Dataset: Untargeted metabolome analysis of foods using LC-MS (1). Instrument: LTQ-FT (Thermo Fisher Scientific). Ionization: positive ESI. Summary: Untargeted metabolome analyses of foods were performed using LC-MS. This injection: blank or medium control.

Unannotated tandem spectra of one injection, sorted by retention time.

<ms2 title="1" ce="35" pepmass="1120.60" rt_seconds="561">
<productMz>376.14</productMz>
<intensity>999</intensity>
</ms2>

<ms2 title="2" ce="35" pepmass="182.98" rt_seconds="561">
<productMz>141.88 164.85</productMz>
<intensity>999 21</intensity>
</ms2>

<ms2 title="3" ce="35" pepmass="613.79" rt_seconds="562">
<productMz>572.21 578.51 586.20 595.65 596.35</productMz>
<intensity>500 575 819 999 612</intensity>
</ms2>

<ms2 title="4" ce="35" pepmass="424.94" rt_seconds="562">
<productMz>280.44 293.16 338.25 373.07 379.04 384.15 405.99 407.45 416.42</productMz>
<intensity>609 630 337 581 710 999 623 888 226</intensity>
</ms2>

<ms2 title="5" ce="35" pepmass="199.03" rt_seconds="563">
<productMz>70.06 72.13 82.96 86.04 92.93 94.98 96.95 99.04 100.19 101.22 107.00 111.05 121.67 126.93 137.12 142.10 155.20 157.97 163.24 171.42 180.44 181.29</productMz>
<intensity>109 84 251 89 80 102 176 93 105 49 394 500 138 65 157 49 49 999 53 118 402 57</intensity>
</ms2>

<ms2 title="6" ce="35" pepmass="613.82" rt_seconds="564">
<productMz>357.43 374.30 557.15 593.10 595.72</productMz>
<intensity>140 105 162 999 219</intensity>
</ms2>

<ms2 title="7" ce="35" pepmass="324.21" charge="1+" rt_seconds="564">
<productMz>268.10 269.26 312.84</productMz>
<intensity>246 999 42</intensity>
</ms2>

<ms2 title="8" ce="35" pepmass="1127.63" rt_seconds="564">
<productMz>775.11</productMz>
<intensity>999</intensity>
</ms2>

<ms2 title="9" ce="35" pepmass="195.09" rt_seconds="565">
<productMz>89.14 110.17 133.02 135.35 138.06 138.97 149.11 153.95 163.30 176.88 177.95</productMz>
<intensity>83 39 248 67 999 33 59 641 27 140 99</intensity>
</ms2>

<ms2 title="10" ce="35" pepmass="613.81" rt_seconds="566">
<productMz>245.28 357.16 580.18</productMz>
<intensity>181 342 999</intensity>
</ms2>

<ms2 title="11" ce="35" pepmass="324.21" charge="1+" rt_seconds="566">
<productMz>212.20 212.98 268.28 269.31 283.98 307.43</productMz>
<intensity>30 52 349 999 34 28</intensity>
</ms2>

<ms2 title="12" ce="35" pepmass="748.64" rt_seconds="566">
<productMz>478.42</productMz>
<intensity>999</intensity>
</ms2>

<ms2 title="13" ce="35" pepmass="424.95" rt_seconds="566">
<productMz>250.24 369.22 384.03 409.11</productMz>
<intensity>999 819 267 267</intensity>
</ms2>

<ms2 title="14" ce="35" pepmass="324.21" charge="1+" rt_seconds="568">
<productMz>213.10 268.38 269.29</productMz>
<intensity>35 309 999</intensity>
</ms2>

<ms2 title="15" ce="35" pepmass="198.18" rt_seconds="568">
<productMz>68.91 72.05 78.76 80.79 82.97 86.09 92.74 96.92 99.65 106.87 111.05 113.02 121.10 125.31 126.18 128.13 135.25 137.12 155.97 156.95 180.05 197.81</productMz>
<intensity>551 123 343 154 218 242 437 999 346 210 138 124 543 163 84 165 104 115 80 741 316 278</intensity>
</ms2>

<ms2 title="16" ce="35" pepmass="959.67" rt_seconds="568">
<productMz>253.52 935.26</productMz>
<intensity>95 999</intensity>
</ms2>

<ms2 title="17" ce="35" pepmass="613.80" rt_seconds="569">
<productMz>160.74 572.79</productMz>
<intensity>999 427</intensity>
</ms2>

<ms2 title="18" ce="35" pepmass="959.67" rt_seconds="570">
<productMz>702.05 762.28 908.57</productMz>
<intensity>99 514 999</intensity>
</ms2>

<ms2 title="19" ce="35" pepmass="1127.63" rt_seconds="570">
<productMz>733.58 1090.31</productMz>
<intensity>439 999</intensity>
</ms2>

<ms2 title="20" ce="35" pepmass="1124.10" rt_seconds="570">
<productMz>494.79 516.34</productMz>
<intensity>594 999</intensity>
</ms2>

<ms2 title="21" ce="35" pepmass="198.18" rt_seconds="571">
<productMz>66.99 68.97 79.03 81.02 82.79 84.74 86.14 92.84 94.91 97.02 98.06 99.98 107.08 121.02 125.14 127.88 136.09 142.01 151.96 156.83 170.06 198.08</productMz>
<intensity>196 259 509 516 381 237 137 314 292 759 497 79 101 196 229 108 170 234 467 999 205 138</intensity>
</ms2>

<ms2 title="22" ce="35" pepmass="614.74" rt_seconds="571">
<productMz>182.52 222.62 381.45 457.26 505.78 518.78 553.64 607.02</productMz>
<intensity>381 540 543 335 418 335 663 999</intensity>
</ms2>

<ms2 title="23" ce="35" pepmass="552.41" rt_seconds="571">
<productMz>511.68 512.80 535.41</productMz>
<intensity>315 243 999</intensity>
</ms2>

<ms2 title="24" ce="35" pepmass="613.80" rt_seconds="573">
<productMz>470.09 569.14 579.41 582.68 585.79 590.53 596.38 614.00</productMz>
<intensity>449 684 609 999 166 426 402 96</intensity>
</ms2>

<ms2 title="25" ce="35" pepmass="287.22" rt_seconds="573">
<productMz>199.29 200.99 225.10 251.15 263.72 267.44</productMz>
<intensity>999 874 913 872 500 500</intensity>
</ms2>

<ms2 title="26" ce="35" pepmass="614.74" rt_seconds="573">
<productMz>603.71</productMz>
<intensity>999</intensity>
</ms2>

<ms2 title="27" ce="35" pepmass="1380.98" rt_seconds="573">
<productMz>834.53</productMz>
<intensity>999</intensity>
</ms2>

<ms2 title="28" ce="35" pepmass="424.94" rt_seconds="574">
<productMz>148.29 197.18 281.31 283.21 286.47 406.05</productMz>
<intensity>129 247 532 999 401 129</intensity>
</ms2>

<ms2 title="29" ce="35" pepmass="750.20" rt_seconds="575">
<productMz>703.88 714.05 726.07</productMz>
<intensity>473 486 999</intensity>
</ms2>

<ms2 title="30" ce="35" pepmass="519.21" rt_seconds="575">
<productMz>481.93</productMz>
<intensity>999</intensity>
</ms2>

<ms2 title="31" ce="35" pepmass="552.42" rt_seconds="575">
<productMz>524.93</productMz>
<intensity>999</intensity>
</ms2>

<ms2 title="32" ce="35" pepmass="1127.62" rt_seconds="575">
<productMz>476.56 622.26 813.49</productMz>
<intensity>368 494 999</intensity>
</ms2>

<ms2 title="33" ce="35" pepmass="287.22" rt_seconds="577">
<productMz>125.28 144.40 157.22 174.65 199.16 223.05 224.06 225.13 228.99 245.20 245.84 259.30 269.07 270.29 271.01</productMz>
<intensity>57 101 177 139 82 514 203 694 70 44 483 75 999 120 127</intensity>
</ms2>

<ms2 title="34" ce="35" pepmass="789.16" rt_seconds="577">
<productMz>266.59 771.99</productMz>
<intensity>763 999</intensity>
</ms2>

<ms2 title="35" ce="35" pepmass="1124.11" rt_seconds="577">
<productMz>963.33</productMz>
<intensity>999</intensity>
</ms2>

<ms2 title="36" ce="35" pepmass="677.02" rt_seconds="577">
<productMz>438.15 542.52 625.37 658.90</productMz>
<intensity>110 192 999 125</intensity>
</ms2>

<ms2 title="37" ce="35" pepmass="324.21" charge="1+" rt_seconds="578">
<productMz>212.23 268.19</productMz>
<intensity>20 999</intensity>
</ms2>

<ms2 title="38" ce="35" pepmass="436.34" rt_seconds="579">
<productMz>267.05 390.43 391.14</productMz>
<intensity>50 39 999</intensity>
</ms2>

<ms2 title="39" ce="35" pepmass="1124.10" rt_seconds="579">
<productMz>714.86 785.72 858.18 977.91</productMz>
<intensity>926 201 999 625</intensity>
</ms2>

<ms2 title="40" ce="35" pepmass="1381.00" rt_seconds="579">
<productMz>1312.22</productMz>
<intensity>999</intensity>
</ms2>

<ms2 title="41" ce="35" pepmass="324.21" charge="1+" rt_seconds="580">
<productMz>212.17 268.15</productMz>
<intensity>20 999</intensity>
</ms2>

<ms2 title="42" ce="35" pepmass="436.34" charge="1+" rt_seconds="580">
<productMz>391.12</productMz>
<intensity>999</intensity>
</ms2>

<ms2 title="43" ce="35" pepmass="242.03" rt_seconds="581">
<productMz>80.89 149.23 200.90 211.91 218.52 223.26 224.11</productMz>
<intensity>30 46 999 60 20 40 49</intensity>
</ms2>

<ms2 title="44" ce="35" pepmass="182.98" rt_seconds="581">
<productMz>141.84</productMz>
<intensity>999</intensity>
</ms2>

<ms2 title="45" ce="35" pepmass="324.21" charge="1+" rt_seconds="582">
<productMz>268.14</productMz>
<intensity>999</intensity>
</ms2>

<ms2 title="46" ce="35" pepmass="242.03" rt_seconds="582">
<productMz>148.90 185.16 200.98 224.06</productMz>
<intensity>53 23 999 39</intensity>
</ms2>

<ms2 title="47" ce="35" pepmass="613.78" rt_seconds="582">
<productMz>275.50 480.81</productMz>
<intensity>999 558</intensity>
</ms2>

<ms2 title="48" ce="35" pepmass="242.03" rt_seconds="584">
<productMz>200.80 207.52 218.61 224.11</productMz>
<intensity>999 155 35 35</intensity>
</ms2>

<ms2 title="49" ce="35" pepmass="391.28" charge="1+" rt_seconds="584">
<productMz>149.14 150.29 151.70 168.17 216.67 261.68 280.11</productMz>
<intensity>760 207 176 131 623 999 239</intensity>
</ms2>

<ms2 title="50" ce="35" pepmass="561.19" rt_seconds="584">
<productMz>171.16 415.41 522.70 547.89 551.52</productMz>
<intensity>250 203 833 737 999</intensity>
</ms2>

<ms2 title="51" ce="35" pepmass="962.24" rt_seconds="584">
<productMz>564.37</productMz>
<intensity>999</intensity>
</ms2>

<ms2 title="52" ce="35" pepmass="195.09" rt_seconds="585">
<productMz>86.92 88.91 133.04 138.09 139.11 148.09 150.95 153.91 167.23 177.03</productMz>
<intensity>22 122 137 999 22 55 87 88 35 103</intensity>
</ms2>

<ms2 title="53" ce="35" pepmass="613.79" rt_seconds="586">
<productMz>395.94 400.59 479.50 567.45 604.85</productMz>
<intensity>253 206 231 242 999</intensity>
</ms2>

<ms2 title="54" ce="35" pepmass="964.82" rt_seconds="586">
<productMz>273.99 923.01</productMz>
<intensity>999 121</intensity>
</ms2>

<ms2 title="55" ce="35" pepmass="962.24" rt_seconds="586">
<productMz>960.64</productMz>
<intensity>999</intensity>
</ms2>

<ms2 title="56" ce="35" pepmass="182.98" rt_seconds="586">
<productMz>141.83</productMz>
<intensity>999</intensity>
</ms2>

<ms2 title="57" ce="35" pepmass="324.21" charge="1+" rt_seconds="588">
<productMz>212.78 241.79 266.35 268.13 269.30 280.21</productMz>
<intensity>41 41 54 361 999 62</intensity>
</ms2>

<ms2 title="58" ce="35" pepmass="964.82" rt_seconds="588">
<productMz>342.35 928.51</productMz>
<intensity>999 910</intensity>
</ms2>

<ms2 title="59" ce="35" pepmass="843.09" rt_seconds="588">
<productMz>824.59</productMz>
<intensity>999</intensity>
</ms2>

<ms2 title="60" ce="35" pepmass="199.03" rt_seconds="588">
<productMz>67.70 83.12 86.05 87.94 97.25 108.00 110.93 114.05 131.05 139.04 140.73 141.92 157.90 181.15</productMz>
<intensity>93 234 198 86 756 153 50 50 306 171 107 115 999 107</intensity>
</ms2>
